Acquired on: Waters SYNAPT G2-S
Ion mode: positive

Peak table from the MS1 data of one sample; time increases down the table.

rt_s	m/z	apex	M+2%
22	296.903	3.3e2	-
25	230.886	1.2e2	-
42	142.948	1.8e3	-
45	158.912	1.5e3	-
45	218.986	1.2e3	-
45	245.077	9.1e2	-
45	256.091	8.1e2	-
45	146.025	6.2e2	-
50	258.979	1.5e3	-
50	170.079	1.5e3	-
50	142.938	1.4e3	-
50	226.067	1.4e3	-
50	144.065	1.2e3	-
50	242.099	6.7e2	-
50	196.962	5.8e2	-
54	404.994	2.1e3	-
54	235.078	1.5e3	-
54	326.054	1.4e3	-
54	347.030	1.4e3	-
54	137.059	1.0e3	-
54	261.986	9.5e2	-
54	299.930	9.2e2	-
54	223.937	8.4e2	-
54	406.093	5.0e2	-
54	241.079	5.0e2	-
54	270.094	4.8e2	-
54	287.071	4.6e2	-
57	172.096	1.9e3	-
57	190.015	1.5e3	-
57	261.092	1.1e3	-
57	173.960	9.4e2	-
57	313.080	9.1e2	-
57	364.061	9.0e2	-
57	200.090	8.9e2	-
57	186.109	5.9e2	-
57	408.123	5.5e2	-
57	161.979	3.7e2	-
62	218.047	2.1e3	-
62	196.095	2.0e3	-
62	230.100	1.9e3	-
62	230.112	1.9e3	-
62	197.005	1.9e3	-
62	184.096	1.6e3	-
62	163.085	1.6e3	-
62	360.026	1.5e3	-
62	269.109	1.4e3	-
62	124.991	1.2e3	-
62	274.163	8.4e2	-
62	168.980	6.7e2	-
62	200.126	5.9e2	-
62	162.076	4.3e2	-
65	274.102	2.0e3	-
65	177.065	1.4e3	-
65	167.079	1.3e3	-
65	213.086	1.3e3	-
65	182.043	1.1e3	-
65	267.075	1.1e3	-
65	148.060	9.4e2	-
65	339.090	9.4e2	-
65	150.037	8.8e2	-
65	281.073	5.8e2	-
65	131.950	4.5e2	-
70	222.036	1.9e3	-
70	253.114	1.8e3	-
70	229.030	1.6e3	-
70	208.060	7.1e2	-
70	110.009	3.7e2	-
74	185.091	2.1e3	-
74	149.070	1.4e3	-
74	165.015	1.1e3	-
74	249.056	7.9e2	-
74	207.072	7.7e2	-
74	189.010	6.9e2	-
74	363.025	6.7e2	-
74	144.991	5.7e2	-
74	309.080	4.2e2	-
78	143.081	2.0e3	-
78	273.058	1.8e3	-
78	185.041	1.5e3	-
78	193.929	5.8e2	-
82	108.044	2.1e3	-
82	166.121	1.2e3	-
82	195.075	1.2e3	-
82	345.065	1.0e3	-
82	164.985	6.4e2	-
82	297.051	6.3e2	-
82	115.965	4.8e2	-
82	115.038	3.8e2	-
82	159.956	3.8e2	-
85	261.096	1.6e3	-
85	186.055	1.4e3	-
85	244.059	1.2e3	-
85	190.045	6.7e2	-
85	438.183	3.6e2	-
90	295.088	1.5e3	-
90	190.932	1.3e3	-
90	322.035	1.0e3	-
90	268.908	1.0e3	-
90	112.956	5.3e2	-
90	126.971	4.6e2	-
93	155.081	1.9e3	-
93	195.910	1.5e3	-
93	137.986	1.4e3	-
93	128.070	1.2e3	-
93	413.262	7.9e2	-
93	151.921	7.3e2	-
93	191.939	7.2e2	-
93	117.934	5.7e2	-
93	130.965	4.7e2	-
93	128.046	4.4e2	-
93	167.916	4.3e2	-
98	113.963	1.5e3	-
98	242.044	1.5e3	-
98	264.973	1.1e3	-
106	160.075	2.1e3	-
106	401.101	2.1e3	-
110	415.118	2.1e3	-
110	285.091	1.8e3	-
110	168.101	1.4e3	-
110	370.148	1.4e3	-
114	297.091	2.1e3	-
114	440.151	1.9e3	-
114	132.080	1.8e3	-
114	398.109	1.5e3	-
119	244.094	2.1e3	-
119	183.063	2.0e3	-
119	438.136	1.9e3	-
119	294.131	1.9e3	-
119	441.133	1.8e3	-
119	264.121	1.8e3	-
119	411.086	1.7e3	-
119	354.116	1.7e3	-
119	339.065	1.6e3	-
119	258.111	1.6e3	-
119	123.079	1.6e3	-
119	408.126	1.5e3	-
122	269.097	1.9e3	-
122	181.047	1.9e3	-
122	239.137	1.4e3	-
122	380.094	1.3e3	-
127	443.149	2.1e3	-
127	429.168	2.0e3	-
127	275.089	1.8e3	-
127	121.064	1.5e3	-
131	199.094	1.7e3	-
131	214.085	1.7e3	-
131	161.059	1.6e3	-
131	344.112	1.4e3	-
131	290.138	1.2e3	-
131	321.093	1.1e3	-
139	353.153	1.9e3	-
139	278.137	1.7e3	-
139	185.022	1.5e3	-
139	277.103	1.4e3	-
139	286.105	9.7e2	-
143	251.125	2.0e3	-
143	435.086	2.0e3	-
143	479.112	1.3e3	-
148	316.209	2.1e3	-
148	235.094	1.7e3	-
148	220.059	1.7e3	-
148	203.068	1.6e3	-
148	479.149	1.6e3	-
148	335.145	1.4e3	-
148	475.117	1.4e3	-
148	291.118	1.3e3	-
148	405.169	1.2e3	-
151	493.127	2.1e3	-
151	210.110	2.0e3	-
151	471.179	1.6e3	-
151	435.122	1.6e3	-
151	195.099	1.5e3	-
156	453.169	1.5e3	-
156	465.134	1.3e3	-
156	431.090	1.3e3	-
156	205.048	9.7e2	-
156	325.159	8.2e2	-
156	117.069	8.1e2	-
160	121.064	2.1e3	-
160	175.074	1.8e3	-
160	133.064	1.7e3	-
160	149.095	1.7e3	-
160	447.123	1.4e3	-
160	339.139	1.2e3	-
160	445.162	9.5e2	-
160	187.075	8.9e2	-
160	301.068	7.9e2	-
164	217.121	9.2e2	-
164	163.111	6.5e2	-
168	131.085	1.7e3	-
168	219.100	1.5e3	-
168	159.116	1.1e3	-
168	257.079	1.0e3	-
168	121.100	9.5e2	-
168	128.061	9.2e2	-
168	143.085	9.1e2	-
168	167.106	8.3e2	-
168	153.054	8.1e2	-
171	133.100	1.4e3	-
171	417.112	9.7e2	-
171	417.170	4.5e2	-
176	235.131	1.1e3	-
176	263.124	5.8e2	-
176	246.111	5.0e2	-
180	405.113	1.8e3	-
180	467.148	1.7e3	-
180	330.133	1.6e3	-
180	247.131	1.6e3	-
180	423.160	1.2e3	-
180	243.063	1.1e3	-
180	201.123	1.1e3	-
180	253.141	9.6e2	-
180	317.097	5.3e2	-
180	214.985	4.4e2	-
180	433.145	3.9e2	-
185	217.083	2.0e3	-
185	140.067	2.0e3	-
185	353.117	1.1e3	-
185	229.083	7.7e2	-
185	116.070	6.9e2	-
188	374.251	1.1e3	-
188	275.125	8.5e2	-
188	449.133	8.4e2	-
188	371.124	8.4e2	-
188	299.087	7.0e2	-
188	304.116	6.2e2	-
188	413.142	5.4e2	-
188	142.966	4.1e2	-
193	249.070	2.0e3	-
193	233.011	1.8e3	-
193	338.091	1.3e3	-
193	193.121	1.1e3	-
193	147.079	6.1e2	-
196	287.144	1.8e3	-
196	136.930	1.4e3	-
196	408.130	1.1e3	-
196	279.155	9.2e2	-
196	138.963	6.6e2	-
196	403.095	6.3e2	-
196	429.110	6.0e2	-
196	109.101	5.8e2	-
196	287.085	5.3e2	-
196	221.153	4.6e2	-
200	229.140	1.7e3	-
200	337.159	1.1e3	-
205	316.209	1.9e3	-
205	203.107	1.7e3	-
205	209.078	1.6e3	-
205	271.058	8.8e2	-
205	355.136	3.6e2	-
208	126.971	1.2e3	-
208	110.975	8.3e2	-
208	409.146	8.1e2	-
208	177.054	6.1e2	-
208	271.093	4.2e2	-
213	401.137	2.1e3	-
213	115.054	2.1e3	-
213	191.939	2.1e3	-
213	394.194	1.8e3	-
213	259.096	1.1e3	-
213	341.154	8.2e2	-
213	150.913	3.9e2	-
216	231.099	1.8e3	-
216	279.119	1.2e3	-
216	221.115	1.1e3	-
216	329.097	1.0e3	-
216	417.110	1.0e3	-
216	211.129	9.2e2	-
216	267.156	7.8e2	-
216	309.165	5.3e2	-
216	467.183	3.7e2	-
221	215.105	1.7e3	-
221	189.089	1.5e3	-
221	410.144	1.3e3	-
221	305.098	1.2e3	-
221	367.096	1.1e3	-
221	252.127	5.1e2	-
221	353.153	3.4e2	-
225	223.095	2.1e3	-
225	445.106	2.0e3	-
225	443.150	1.2e3	-
225	405.110	9.3e2	-
225	455.184	8.8e2	-
225	179.989	5.2e2	-
225	177.126	3.8e2	-
225	261.073	3.6e2	-
228	273.074	1.9e3	-
228	423.122	1.9e3	-
228	291.128	7.9e2	-
228	277.140	7.6e2	-
228	245.115	5.3e2	-
233	367.133	1.8e3	-
233	523.250	5.4e2	-
233	309.080	4.5e2	-
233	239.955	4.1e2	-
236	215.125	2.0e3	-
236	451.189	1.6e3	-
236	180.100	5.1e2	-
236	249.076	2.7e2	-
241	161.059	2.1e3	-
241	345.146	1.5e3	-
241	291.118	1.0e3	-
241	248.091	9.2e2	-
241	182.056	9.1e2	-
241	281.067	8.9e2	-
241	419.125	6.8e2	-
241	344.240	5.2e2	-
241	467.147	4.2e2	-
245	122.026	2.0e3	-
245	328.115	1.2e3	-
245	237.108	1.1e3	-
245	469.164	6.6e2	-
245	209.926	4.8e2	-
249	209.113	1.6e3	-
249	275.126	1.5e3	-
249	143.085	1.0e3	-
249	232.995	9.0e2	-
249	165.068	5.9e2	-
249	201.126	4.1e2	-
249	219.136	3.6e2	-
253	283.093	2.1e3	-
253	469.200	2.1e3	-
253	251.091	1.7e3	-
253	461.105	1.1e3	-
253	243.059	7.2e2	-
253	317.132	6.9e2	-
253	145.064	5.4e2	-
253	235.168	5.3e2	-
253	110.975	4.5e2	-
253	158.995	4.5e2	-
253	473.131	3.6e2	-
256	244.092	6.4e2	-
256	166.957	4.6e2	-
261	450.171	1.4e3	-
261	233.151	1.0e3	-
261	275.122	7.0e2	-
265	301.160	1.6e3	-
265	147.116	1.4e3	-
265	273.107	9.3e2	-
265	196.911	4.1e2	-
265	171.115	3.2e2	-
269	144.991	1.3e3	-
269	235.130	1.2e3	-
269	116.975	6.0e2	-
269	225.110	3.2e2	-
269	158.001	3.2e2	-
269	152.984	2.5e2	-
273	521.196	1.3e3	-
273	453.165	4.8e2	-
273	151.111	4.3e2	-
273	177.957	3.0e2	-
273	181.084	2.8e2	-
278	229.139	2.0e3	-
278	457.199	2.0e3	-
278	229.085	1.1e3	-
278	486.227	9.4e2	-
278	279.119	6.6e2	-
278	223.167	4.6e2	-
278	131.950	4.5e2	-
278	307.859	3.1e2	-
278	282.219	2.9e2	-
281	250.898	1.3e3	-
281	102.012	1.0e3	-
281	445.105	9.5e2	-
281	287.915	4.8e2	-
281	129.014	3.4e2	-
281	223.905	2.3e2	-
285	214.916	1.2e3	-
285	270.906	4.4e2	-
285	447.120	2.9e2	-
289	370.219	1.4e3	-
289	167.916	1.3e3	-
289	286.919	8.4e2	-
289	449.138	7.8e2	-
289	371.201	6.6e2	-
289	138.963	6.4e2	-
289	414.267	5.2e2	-
289	307.114	5.0e2	-
289	277.140	4.4e2	-
289	427.153	3.9e2	-
289	116.950	3.2e2	-
289	280.094	2.2e2	-
293	209.115	2.1e3	-
293	289.099	1.9e3	-
293	263.088	6.1e2	-
293	156.889	4.9e2	-
293	221.081	4.7e2	-
293	191.929	3.4e2	-
293	124.036	2.8e2	-
297	245.893	2.0e3	-
297	293.134	1.4e3	-
297	112.955	1.4e3	-
297	253.140	1.1e3	-
297	117.934	8.1e2	-
297	317.146	7.2e2	-
297	159.956	7.0e2	-
297	114.970	6.6e2	-
297	216.940	4.5e2	-
297	316.209	4.1e2	-
297	246.892	3.5e2	-
